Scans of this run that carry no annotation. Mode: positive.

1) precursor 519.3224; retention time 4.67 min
         MZ  norm. int.
   125.0973         201
   201.1236         287
   209.1265         241
   213.1138         235
   233.1607         207
   251.1201         230
   359.2097         321
   387.2360         344
   408.7046         212
   483.3018         207
   499.2555         304
   501.3080         258
   517.2950         264
   519.3256         999

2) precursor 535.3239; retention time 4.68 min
         MZ  norm. int.
   184.0717         278
   207.0982         272
   208.1025         205
   234.0964         266
   242.0453         216
   335.1850         255
   388.3120         222
   419.2413         355
   461.2495         322
   515.2748         239
   519.3165         278
   533.3046         644
   533.3853         211
   535.3224         999

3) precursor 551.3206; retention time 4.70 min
         MZ  norm. int.
   123.0410         459
   124.0429         279
   174.1272         279
   221.1125         369
   224.1433         295
   227.1310         319
   291.1658         336
   291.1919         319
   313.2062         352
   393.2208         426
   455.2309         303
   527.0099         311
   549.2998         532
   551.3178         999

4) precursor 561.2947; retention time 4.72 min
         MZ  norm. int.
   125.0948         538
   199.0951         999
   227.1289         571
   232.1776         439
   245.1398         560
   355.1743         505
   373.1835         494
   383.2034         538
   384.2645         472
   415.2338         615
   416.2304         527
   448.2693         417
   559.3174         648
   559.3773         505

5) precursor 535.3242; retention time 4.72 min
         MZ  norm. int.
   119.0852         224
   207.1038         200
   227.1286         238
   251.1262         228
   323.1558         304
   335.1855         243
   419.2420         509
   434.2609         233
   477.2772         219
   517.2872         290
   518.2766         219
   518.3196         276
   533.3115         347
   535.3224         999

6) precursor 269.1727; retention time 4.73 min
         MZ  norm. int.
   110.0578          56
   111.0818          54
   149.1296          51
   185.0145          53
   209.0924          71
   209.1529          75
   223.1291         847
   224.1358         103
   227.0363          66
   233.1868          56
   253.1812          58
   257.1046          81
   267.0924          53
   269.1729         999

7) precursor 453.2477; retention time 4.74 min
         MZ  norm. int.
   125.0968         101
   189.1137         156
   199.1182         101
   230.1134         114
   245.1416         111
   251.0954         166
   351.1738         137
   351.2153         146
   408.2226         107
   433.2519         111
   437.2654         107
   451.2620         420
   451.3094         156
   453.2477         999

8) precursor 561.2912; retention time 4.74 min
         MZ  norm. int.
   185.0796         134
   189.1096         249
   227.1283         999
   228.1342         138
   335.1864         174
   367.2236         138
   373.1878         298
   375.6636         154
   397.2251         177
   398.2254         203
   414.2074         177
   415.2398         157
   463.2682         144
   525.2608         144

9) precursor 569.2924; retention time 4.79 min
         MZ  norm. int.
    93.0683         124
   164.1057         124
   168.9524         121
   223.0770         127
   223.1811         127
   251.1250         269
   381.1906         152
   387.2032         169
   409.1834         148
   566.3702         148
   567.2603         155
   567.3344         258
   567.3687         176
   569.2926         999

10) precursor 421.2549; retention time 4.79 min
         MZ  norm. int.
   123.0887         269
   168.0760         255
   201.1543         262
   202.1016         290
   203.1278         241
   227.1645         283
   273.1891         269
   293.1182         298
   318.1595         283
   385.2322         255
   387.2603         241
   410.7114         269
   419.2382         772
   421.2538         999

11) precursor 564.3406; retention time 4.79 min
         MZ  norm. int.
    83.0511         500
   121.1038         448
   125.0977         640
   151.0883         487
   169.0456         461
   205.1206         999
   223.1299         474
   307.1942         487
   376.1795         525
   415.2381         666
   527.7959         512
   561.3370         717
   562.3417         807
   564.3440         794

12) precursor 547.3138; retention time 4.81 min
         MZ  norm. int.
   101.0630         649
   151.1105         683
   157.0854         649
   209.0833         631
   227.1228         649
   253.1534         841
   261.1626         823
   283.0933         999
   351.1541         683
   359.2107         718
   387.2375         683
   415.2326         683
   446.2005         718
   545.2698         999

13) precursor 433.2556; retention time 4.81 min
         MZ  norm. int.
   125.0957         150
   149.1074         182
   151.0836         168
   177.0856         173
   211.0952         177
   214.1297         164
   225.1065         159
   291.1573         159
   297.1489         164
   301.0788         186
   328.1478         173
   393.7465         200
   415.2347         159
   433.2556         999

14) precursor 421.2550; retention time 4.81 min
         MZ  norm. int.
   107.0635         167
   189.0558         204
   193.1633         178
   223.0948         188
   226.1485         209
   230.1219         214
   235.1305         183
   259.1005         173
   261.1014         173
   375.2249         178
   401.1109         173
   419.2404         492
   419.2695         173
   421.2568         999

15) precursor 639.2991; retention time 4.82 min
         MZ  norm. int.
    91.0556         348
   209.1179         508
   211.0876         357
   231.1260         455
   325.1819         330
   393.2262         330
   451.1934         375
   453.2049         384
   472.2085         482
   587.4039         357
   636.3851         518
   637.3044         553
   637.3632         705
   639.3026         999

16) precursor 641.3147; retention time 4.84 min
         MZ  norm. int.
   185.0790         158
   189.1173         154
   207.1439         146
   225.1461         135
   287.1686         161
   303.1761         135
   304.1478         138
   337.2282         138
   371.2213         165
   445.2163         138
   453.2147         150
   638.3875         158
   639.3370         154
   641.3164         999

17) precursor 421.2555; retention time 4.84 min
         MZ  norm. int.
   173.0907         105
   199.1513         105
   214.1236         105
   253.1944         105
   254.1713         112
   261.2010         142
   287.1990         142
   334.2143         115
   354.2269         142
   367.2181         125
   403.2448         208
   419.1928         109
   419.2837         152
   421.2547         999

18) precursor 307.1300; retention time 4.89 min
         MZ  norm. int.
   117.0881         603
   149.1027         637
   157.1006         500
   164.1062         482
   181.0244         534
   186.1294         586
   195.0502         482
   201.0476         534
   227.0587         999
   228.1147         654
   236.1029         672
   258.0729         534
   287.1143         809
   307.1288         568

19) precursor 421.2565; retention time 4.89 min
         MZ  norm. int.
   131.0826         107
   181.0378         111
   195.0948         119
   225.0929         151
   227.0511         123
   232.1568         135
   271.1661         111
   294.1975         163
   324.2673         119
   375.1578         111
   414.2141         127
   419.2043         123
   419.2453         214
   421.2572         999

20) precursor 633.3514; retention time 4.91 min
         MZ  norm. int.
   189.1122         417
   205.1001         428
   213.1141         494
   225.1167         395
   227.1305         911
   279.1416         406
   338.1877         428
   375.1692         395
   377.1971         538
   417.2240         406
   419.2480         395
   447.2393         395
   631.3345         911
   633.3591         999

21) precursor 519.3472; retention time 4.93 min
         MZ  norm. int.
    95.0879         548
    97.1006         597
   125.0987         439
   183.0285         451
   217.1408         426
   249.0603         500
   319.1881         536
   359.2396         999
   377.1888         597
   393.2100         487
   421.1906         573
   461.2547         439
   502.2947         451
   517.3118         780

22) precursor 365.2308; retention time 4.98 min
         MZ  norm. int.
   133.0643         169
   151.0714         174
   161.1018         145
   178.0861         155
   181.1196         150
   184.1348         164
   233.1118         160
   245.0350         169
   249.1452         202
   253.0393         169
   281.1598         160
   347.6611         160
   363.2172         235
   365.2299         999

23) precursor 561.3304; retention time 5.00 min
         MZ  norm. int.
   145.1035         266
   164.1092         370
   193.1227         259
   231.1362         303
   277.1584         252
   280.1403         296
   353.3299         266
   385.1650         252
   401.2343         318
   417.1332         266
   543.3192         570
   559.3246         525
   559.3557         725
   561.3357         999

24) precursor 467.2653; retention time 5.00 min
         MZ  norm. int.
    99.0476         352
   109.0629         311
   109.1001         328
   124.1167         336
   159.1219         360
   175.0913         287
   239.1151         295
   262.2076         319
   314.1143         270
   386.2506         295
   389.1305         287
   447.2786         393
   465.2822         672
   467.2647         999

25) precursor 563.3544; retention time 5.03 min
         MZ  norm. int.
   189.1109         309
   207.0871         264
   245.1400         338
   269.1792         382
   314.1733         301
   387.2298         617
   447.2685         367
   511.2618         316
   529.3292         566
   530.3307         353
   547.3467         720
   548.3478         375
   561.3433         896
   563.3486         999

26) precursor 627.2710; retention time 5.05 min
         MZ  norm. int.
   209.0487         205
   227.1254         409
   245.0685         397
   249.0689         220
   264.0817         173
   283.0747         161
   316.0995         150
   318.6717         150
   439.1665         193
   457.1753         397
   471.1844         153
   611.3439         153
   623.2161         173
   627.2683         999

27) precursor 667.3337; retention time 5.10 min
         MZ  norm. int.
   167.0685         206
   192.0855         228
   245.1413         304
   365.1936         277
   377.2434         223
   423.2267         217
   480.2247         206
   481.2531         206
   664.4139         250
   665.3149         288
   665.3593         239
   665.3914         348
   665.4384         233
   667.3312         999

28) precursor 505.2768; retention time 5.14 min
         MZ  norm. int.
   109.0648         104
   153.1244         110
   163.0716         107
   277.1766         104
   286.1401         119
   301.1768         128
   317.1718         573
   318.1754         311
   373.1344         134
   433.2628         104
   485.3299         116
   486.1925         113
   503.3195         161
   505.2768         999

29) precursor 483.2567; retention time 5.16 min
         MZ  norm. int.
    99.0455         167
   127.0752         146
   164.1157         234
   181.1336         155
   195.1107         268
   213.1278         146
   265.1030         213
   305.1219         150
   308.0916         150
   319.1333         167
   334.6762         155
   481.2420         293
   481.2788         334
   483.2538         999

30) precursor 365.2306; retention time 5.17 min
         MZ  norm. int.
   129.0901         265
   178.1176         239
   189.0937         380
   203.0453         300
   211.0951         371
   217.0737         265
   250.1138         300
   266.7625         256
   272.2812         256
   274.1476         300
   297.0898         265
   348.2138         283
   363.2152         469
   365.2267         999

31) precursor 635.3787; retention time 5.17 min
         MZ  norm. int.
   153.1292         283
   191.1035         417
   224.1637         472
   227.1283         401
   235.0933         370
   318.1095         283
   363.1423         299
   439.2395         291
   457.2292         283
   535.3116         354
   600.3113         315
   614.3671         393
   624.2988         291
   633.3591         999

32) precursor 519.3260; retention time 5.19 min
         MZ  norm. int.
   137.1240         370
   153.1368         407
   173.1379         389
   189.1132         351
   211.1442         333
   233.0827         537
   357.1603         351
   400.2177         435
   424.2244         379
   463.3440         342
   485.2863         333
   511.7651         342
   517.3015         805
   519.3274         999

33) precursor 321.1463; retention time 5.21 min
         MZ  norm. int.
    93.0618         223
   124.1228         197
   125.0971         579
   140.1253         207
   171.1095         244
   209.0478         452
   227.0561         590
   231.0472         181
   236.0934         186
   245.0697         935
   263.0806         930
   277.1371         298
   301.1005         313
   321.1471         999

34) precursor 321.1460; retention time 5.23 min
         MZ  norm. int.
    84.0470         374
   125.0953         591
   136.0699         321
   144.0445         313
   171.1020         547
   175.1512         365
   191.0409         391
   227.0586         443
   245.0713         652
   263.0798         747
   281.1167         374
   312.1317         330
   319.1841         356
   321.1457         999

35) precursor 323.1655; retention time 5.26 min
         MZ  norm. int.
   117.0688         113
   151.0423         113
   151.0762         168
   158.1107         133
   160.0801         123
   176.0859         455
   190.1229         123
   199.0535         130
   201.0912         150
   233.1169         127
   249.1553         157
   282.1230         144
   312.1366         123
   323.1639         999

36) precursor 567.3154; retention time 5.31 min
         MZ  norm. int.
   144.1086         238
   201.2305         246
   237.0670         307
   253.1180         277
   266.1450         246
   305.1400         254
   352.2054         400
   363.2069         254
   371.2132         284
   407.2075         338
   410.6991         254
   564.3198         446
   565.3502         292
   567.3164         999

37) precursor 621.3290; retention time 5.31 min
         MZ  norm. int.
   107.0839         355
   109.0672         175
   213.1105         211
   237.1590         190
   249.1102         175
   280.1484         196
   305.1694         190
   425.1718         211
   433.2500         201
   435.2711         247
   463.2962         180
   604.7991         211
   619.3743         572
   621.3264         999

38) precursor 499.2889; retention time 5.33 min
         MZ  norm. int.
    95.0859         190
    96.0886         211
   109.0672         185
   154.0845         222
   203.1221         206
   209.1002         201
   251.1228         180
   407.6779         211
   443.2704         243
   453.2422         317
   483.3177         227
   497.2657         233
   497.3127         211
   499.2843         999

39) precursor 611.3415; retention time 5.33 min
         MZ  norm. int.
   183.1079         161
   185.1086         110
   211.0919         221
   227.1214         102
   237.1504         110
   273.1562         102
   281.0893         105
   311.1158         113
   427.2276         130
   451.2360         147
   505.2844         105
   591.3480         113
   609.3414         119
   611.3383         999

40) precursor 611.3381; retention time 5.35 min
         MZ  norm. int.
    91.0554         143
   109.0256         128
   138.1027         128
   181.1176         154
   191.1036         139
   211.0774         158
   273.0606         131
   295.1605         128
   327.1954         128
   451.2384         192
   579.3134         161
   597.3490         146
   609.3394         379
   611.3372         999

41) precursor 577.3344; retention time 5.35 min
         MZ  norm. int.
   123.1168         274
   145.1001         282
   167.1014         282
   207.1313         370
   227.1325         475
   337.1023         620
   373.2264         338
   374.2775         411
   379.1996         306
   393.1886         290
   519.2896         338
   557.3253         290
   575.3518         733
   577.3316         999

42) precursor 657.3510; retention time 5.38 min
         MZ  norm. int.
   171.1006         407
   225.1144         335
   227.1284         766
   337.1056         945
   338.1093         999
   339.1124         796
   340.1114         838
   341.2106         383
   397.2231         449
   397.2318         413
   415.2353         371
   449.2088         317
   469.2400         736
   641.3528         311

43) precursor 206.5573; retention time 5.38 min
         MZ  norm. int.
   105.0331         999
   106.0356         171
   155.1097         198
   178.9997         410
   180.0046         123
   182.9611         171
   195.1389         185
   196.9792         123
   197.0094         370
   197.2421         150
   198.0204         171

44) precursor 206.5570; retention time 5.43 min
         MZ  norm. int.
    81.0312         121
   104.8682         197
   104.9008         159
   105.0327         999
   143.1093         227
   160.9953         394
   171.0979         212
   179.0008         280
   195.0253         204
   197.0121         726
   198.0545         174

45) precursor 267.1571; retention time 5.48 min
         MZ  norm. int.
    95.0937         129
   135.1235         100
   155.1444         105
   207.1382         115
   212.1351         105
   213.1224         110
   217.1269         158
   229.2043          96
   244.0228         110
   249.1860         129
   250.9716         100
   251.1073         134
   257.0464         143
   267.1565         999

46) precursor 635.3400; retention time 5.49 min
         MZ  norm. int.
   109.1046         116
   149.0948          96
   197.1326         101
   227.1294         114
   233.1127         116
   249.1067          96
   285.1468         101
   337.1024         101
   435.2339          98
   447.2337         108
   462.2977         116
   475.2339         101
   633.3673         197
   635.3356         999

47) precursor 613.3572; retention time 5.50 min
         MZ  norm. int.
   163.1138         393
   165.0906         303
   193.1587         319
   227.1243         999
   245.1367         884
   369.2296         565
   389.2254         426
   443.2594         303
   453.2534         418
   538.2828         311
   595.3417         696
   611.3371         999
   611.4117         319
   613.3501         434

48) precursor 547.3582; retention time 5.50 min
         MZ  norm. int.
   175.1506         500
   198.1404         277
   209.0453         300
   220.1122         284
   222.1615         284
   227.1238         338
   304.1785         277
   346.2136         277
   395.2325         277
   473.2506         284
   509.2848         277
   521.5278         346
   545.3408         407
   547.3558         999

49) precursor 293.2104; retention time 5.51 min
         MZ  norm. int.
   107.0840         221
   127.0194         161
   149.0636         203
   154.0946         197
   183.1012         150
   193.0664         227
   204.1284         168
   207.1039         138
   229.1441         155
   248.1623         174
   253.1438         174
   272.0190         197
   277.2167         138
   293.2072         999

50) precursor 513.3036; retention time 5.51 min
         MZ  norm. int.
   175.1089         241
   183.0997         296
   211.0936         324
   241.1631         255
   252.1657         255
   267.1225         227
   416.1623         262
   455.6731         227
   467.2625         779
   469.2716         379
   483.2248         248
   511.2803         227
   511.3301         785
   513.3073         999

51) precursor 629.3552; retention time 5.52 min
         MZ  norm. int.
   227.1260         618
   228.1255         390
   253.1414         618
   317.2037         364
   369.2406         398
   379.2238         381
   423.2392         398
   441.2477         931
   453.2505         406
   561.3084         356
   593.3370         694
   594.3698         330
   611.3483         999
   627.3541         423

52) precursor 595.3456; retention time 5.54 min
         MZ  norm. int.
   183.1311         133
   195.1698         133
   209.1130         370
   222.1654         181
   227.1292         152
   246.0839         126
   396.2047         130
   407.2420         204
   409.2136         144
   501.7422         133
   554.7935         133
   593.3410         159
   593.3498         248
   595.3466         999

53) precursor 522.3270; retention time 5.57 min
         MZ  norm. int.
   106.0499         906
   149.0599         933
   149.1340         826
   161.0966         639
   184.0703         799
   189.1131         573
   193.0856         999
   197.1385         466
   211.0863         546
   298.1897         466
   359.1540         506
   487.5594         586
   519.3339         760
   520.3340         733

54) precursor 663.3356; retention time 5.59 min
         MZ  norm. int.
   115.0775         120
   183.1014         130
   187.1086         101
   272.1834          96
   309.2021         120
   349.2339         163
   375.7093         107
   379.2557         104
   415.2220         107
   475.2213         125
   531.3212         107
   661.3801         107
   661.4464         133
   663.3373         999

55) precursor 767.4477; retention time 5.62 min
         MZ  norm. int.
   111.0671         128
   125.0990         171
   171.1213         135
   201.1296         219
   294.1704         168
   325.1581         135
   495.2625         131
   511.3443         186
   577.3215         179
   579.3493         168
   751.4141         142
   764.4172         131
   765.4445         416
   767.4502         999

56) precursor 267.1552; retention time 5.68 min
         MZ  norm. int.
    95.0840         999
   121.1039         724
   139.1110         624
   166.1274         699
   170.1583         475
   193.1963         724
   205.1966         524
   209.1206         275
   249.1342         849
   251.1988         600

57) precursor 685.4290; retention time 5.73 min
         MZ  norm. int.
   179.1096         290
   202.0995         282
   229.1536         290
   241.1389         362
   289.1775         282
   330.6749         261
   387.2343         340
   407.3176         261
   443.2740         405
   479.2721         268
   682.3775         282
   683.3763         999
   683.4375         268
   685.4351         796

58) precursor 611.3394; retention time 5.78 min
         MZ  norm. int.
   123.0797         313
   137.0352         238
   167.1374         238
   195.1079         265
   205.1593         245
   241.1533         353
   331.1936         258
   395.2494         265
   497.2230         258
   608.3521         394
   609.3275         265
   609.3701         299
   609.8393         258
   611.3345         999

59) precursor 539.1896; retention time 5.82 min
         MZ  norm. int.
   135.0751         245
   161.1347         245
   207.1413         215
   231.1286         215
   237.1374         215
   271.2324         337
   283.0867         227
   337.1080         215
   463.3017         233
   525.3613         215
   536.3303         398
   537.2972         282
   537.3535         264
   539.1874         999

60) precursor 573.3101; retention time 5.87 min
         MZ  norm. int.
   109.0986         288
   153.0915         256
   173.0200         288
   207.1239         336
   209.1343         256
   241.1074         400
   279.0932         280
   293.2061         368
   313.2758         999
   314.2560         280
   367.1310         256
   371.2368         312
   420.2020         272
   571.3464         431

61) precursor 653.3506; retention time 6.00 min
         MZ  norm. int.
   163.1049          82
   227.1255         216
   239.1273          97
   312.1923          84
   337.2177          89
   351.1615         104
   373.2138         102
   465.2550         191
   465.2976         107
   466.2448          94
   507.7595          92
   637.3973          94
   651.4147         102
   653.3486         999

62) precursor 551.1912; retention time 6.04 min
         MZ  norm. int.
    94.0693         705
   195.1195         803
   227.1138         686
   256.1374         725
   282.1123         803
   301.1651         764
   333.1089         745
   333.1612         705
   339.2686         803
   365.1375         627
   378.2223         666
   395.2178         627
   540.7405         666
   549.3615         999

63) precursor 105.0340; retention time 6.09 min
         MZ  norm. int.
    95.0569         189
   105.0317         999

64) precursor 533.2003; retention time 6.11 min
         MZ  norm. int.
   105.0308         244
   153.0981         147
   163.0750         433
   209.1216         140
   240.2249         140
   312.2638         140
   362.1290         999
   370.1534         175
   381.1037         311
   399.1098         215
   400.1159         158
   444.2273         158
   521.1447         315
   530.3045         197

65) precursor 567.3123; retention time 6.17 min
         MZ  norm. int.
    89.0578         270
   188.1119         344
   211.0919         401
   227.0923         352
   312.2830         270
   327.1954         426
   332.2217         262
   365.1420         590
   381.2834         270
   499.3524         303
   558.6918         434
   565.3272         442
   565.3641         459
   567.3154         999

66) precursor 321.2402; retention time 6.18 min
         MZ  norm. int.
    95.0489         161
   109.0880         201
   109.1025         242
   121.0994         161
   189.1129         169
   235.0873         169
   236.1511         161
   255.1275         145
   257.1578         185
   259.1640         226
   285.1638         153
   295.2289         161
   303.2278         185
   321.2395         999

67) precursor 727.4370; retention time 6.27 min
         MZ  norm. int.
   213.1135         361
   243.1227         207
   283.1297         194
   347.1633         198
   452.2294         242
   453.3204         216
   469.3509         682
   470.3553         202
   537.3320         202
   724.4603         290
   724.9528         255
   725.4310         572
   725.4587         568
   727.4361         999

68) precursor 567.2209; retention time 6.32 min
         MZ  norm. int.
    95.0900         140
   172.1098         107
   175.1064         100
   257.1681         103
   316.2166         107
   347.1185         153
   348.1171         120
   445.1855         146
   533.4350         123
   559.8378         110
   564.3112         113
   565.3099         103
   565.3534         143
   567.2190         999

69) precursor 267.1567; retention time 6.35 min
         MZ  norm. int.
   110.1014         245
   175.0799         203
   195.1446         144
   205.1997         135
   206.1965         203
   209.1150         195
   213.1778         212
   227.0809         203
   241.1075         245
   245.0694         262
   265.1912         195
   267.1555         999

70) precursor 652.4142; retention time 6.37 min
         MZ  norm. int.
   121.1040         333
   137.1031         302
   184.0726         999
   189.1187         263
   275.2076         287
   311.1830         263
   337.1040         271
   397.3108         263
   513.3162         279
   610.4552         387
   632.4572         387
   635.4150         302
   649.4376         310
   652.4140         976

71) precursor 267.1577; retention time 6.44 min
         MZ  norm. int.
   115.9636         718
   165.0921         531
   177.1227         999
   181.1232         655
   206.1621         967
   214.1675         531
   249.1515         905
   249.1829         874
   249.2489         531
   251.1673         655
   256.1533         874

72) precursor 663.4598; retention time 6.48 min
         MZ  norm. int.
   161.1008          31
   184.0731         999
   185.0770          36
   241.1823          31
   252.1600          38
   303.1321          32
   363.2469          32
   386.2750          39
   410.2370          33
   455.2847          41
   565.3502          30
   661.4071          33
   663.4661         224

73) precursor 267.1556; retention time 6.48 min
         MZ  norm. int.
    94.0888         259
    95.0824         268
    99.0415         303
   146.1076          54
   165.1233         303
   191.0137         178
   195.0699          54
   205.0376         241
   210.1853         196
   211.1160         259
   233.2264         205
   251.1744         268
   253.1604         214
   267.1577         999

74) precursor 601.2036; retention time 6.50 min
         MZ  norm. int.
   105.0680          66
   122.0373          84
   233.0753         103
   243.1374          67
   306.1975          71
   371.1759          69
   381.0960          90
   403.2299          79
   415.2508         165
   479.1731         152
   480.1729          73
   587.7906          66
   599.3516          75
   601.2089         999

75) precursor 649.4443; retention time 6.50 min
         MZ  norm. int.
    99.0472         207
   121.1041         189
   181.1235         219
   191.1895         225
   193.0887         189
   193.1275         225
   243.1374         207
   286.1981         195
   307.1949         236
   337.1045         195
   341.1974         225
   451.3351         213
   647.4125         260
   649.4512         999

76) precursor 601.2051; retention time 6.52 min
         MZ  norm. int.
   109.0986          76
   137.1163          57
   199.1317          53
   221.1955          53
   233.0790         105
   288.1517          69
   331.2684          56
   340.2560          45
   373.1987          45
   381.0892          91
   479.1627          78
   494.0849          54
   599.3524          47
   601.2034         999

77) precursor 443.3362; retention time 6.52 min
         MZ  norm. int.
    84.0451         136
    95.0860         132
   115.0710         144
   117.0922         127
   137.1311         169
   139.0759         123
   143.0708         148
   155.1073         123
   169.9740         173
   201.1037         123
   267.2089         144
   304.1966         144
   441.2085         132
   443.3358         999

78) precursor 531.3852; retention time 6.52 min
         MZ  norm. int.
   134.1069         133
   185.1279         112
   213.1080         119
   241.1662         115
   245.1364         123
   275.2176         119
   333.0686         115
   365.3437         112
   415.2487         108
   472.2819         108
   495.3651         159
   514.3501         112
   529.5183         108
   531.3864         999

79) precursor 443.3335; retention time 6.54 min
         MZ  norm. int.
    95.0898         140
   127.0395         144
   133.0849         149
   153.0908         149
   164.1492         162
   165.0894         144
   173.0567         140
   223.1723         158
   225.1013         162
   299.2567         189
   355.2096         189
   409.1312         135
   441.3171         166
   443.3341         999

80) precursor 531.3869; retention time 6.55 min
         MZ  norm. int.
   133.0849         107
   167.1068          97
   171.1208         103
   185.0817         110
   230.1368          97
   239.1200         100
   253.2229         110
   259.1612         100
   265.1521          97
   291.2224         110
   369.1982         100
   415.2525         120
   529.3547         226
   531.3840         999

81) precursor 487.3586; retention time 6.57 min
         MZ  norm. int.
    89.0597          82
    95.0839          82
   141.1334          79
   143.0658          82
   173.1114          84
   179.0624         103
   293.2169          87
   331.1953         100
   352.1904          84
   440.2377          82
   468.7302          92
   469.3426          84
   485.4051          82
   487.3590         999

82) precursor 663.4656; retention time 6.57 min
         MZ  norm. int.
   154.0967          49
   167.1452          68
   175.1560          47
   207.1666          49
   271.1651          60
   351.2156          52
   450.2935          49
   463.2491          49
   493.2831          53
   517.2527          71
   536.2982          53
   624.4235          61
   645.4484          50
   663.4646         999

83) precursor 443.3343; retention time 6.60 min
         MZ  norm. int.
    98.0704          62
   127.0732          62
   175.0903          77
   177.0696          77
   249.1828          62
   285.0633          85
   292.0863          62
   299.2567          66
   301.2478          79
   317.2191          64
   407.3058          77
   425.3268          91
   433.6569          66
   443.3347         999

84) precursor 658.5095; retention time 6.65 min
         MZ  norm. int.
    92.0560         160
   161.0969         118
   177.1150         187
   189.1107         139
   283.1606         132
   343.2236         125
   413.0769         142
   439.3161         139
   451.3225         139
   469.3321         139
   526.7455         121
   641.4813         257
   655.4257         232
   658.5096         999

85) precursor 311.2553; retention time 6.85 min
         MZ  norm. int.
   111.1151          76
   170.8657          89
   179.1133          92
   183.1012          82
   193.1465          98
   207.1354          79
   235.0540          89
   248.9911          89
   265.0613         101
   291.1953          63
   292.2804          66
   293.2174         136
   309.1366          70
   311.2541         999

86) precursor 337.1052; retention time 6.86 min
         MZ  norm. int.
    95.0840         221
   146.0446         267
   217.1445         259
   224.0956         206
   248.2061         107
   275.2109         252
   276.8718         114
   291.1919         175
   314.1479         198
   315.9223          84
   321.2827         198
   335.2309         214
   335.2624         282
   337.1042         999

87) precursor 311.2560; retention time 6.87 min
         MZ  norm. int.
    99.0413         224
   207.1443         293
   212.1731         233
   213.1896         207
   219.9919         164
   223.1460         146
   233.1520         215
   251.1393         215
   269.0745         112
   275.2510         172
   277.2038         207
   294.0949         319
   301.0963         138
   311.2524         999

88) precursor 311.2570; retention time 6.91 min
         MZ  norm. int.
   136.0653         103
   143.1116         139
   159.0083         121
   167.1432         115
   187.1496         109
   212.1732         151
   227.2132         200
   243.1220         157
   265.0067         115
   275.1949         145
   277.2238         133
   301.1033         139
   309.1283         103
   311.2536         999

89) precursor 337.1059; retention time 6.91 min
         MZ  norm. int.
   153.0878         182
   193.1218         495
   229.1927         321
   272.2001         243
   300.1883         182
   321.2512         313
   335.1877         139
   335.2534         122
   337.1056         999

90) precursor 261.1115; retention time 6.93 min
         MZ  norm. int.
    96.2939         111
   243.0847         250
   261.1108         999

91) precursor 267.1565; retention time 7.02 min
         MZ  norm. int.
   210.0923         265
   210.1183         239
   219.2085         154
   225.8879         256
   249.1452         341
   249.2049         154
   250.1458         307
   267.1583         999

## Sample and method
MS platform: maXis
Study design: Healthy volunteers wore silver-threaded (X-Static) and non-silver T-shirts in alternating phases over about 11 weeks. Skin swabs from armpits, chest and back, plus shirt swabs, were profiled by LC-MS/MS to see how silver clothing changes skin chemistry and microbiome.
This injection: method: reverse phase C18, positive ESI, Maxis Impact II; run type: blank
Dataset: Lululemon clothes study
Keywords: clothes, beauty
Accession: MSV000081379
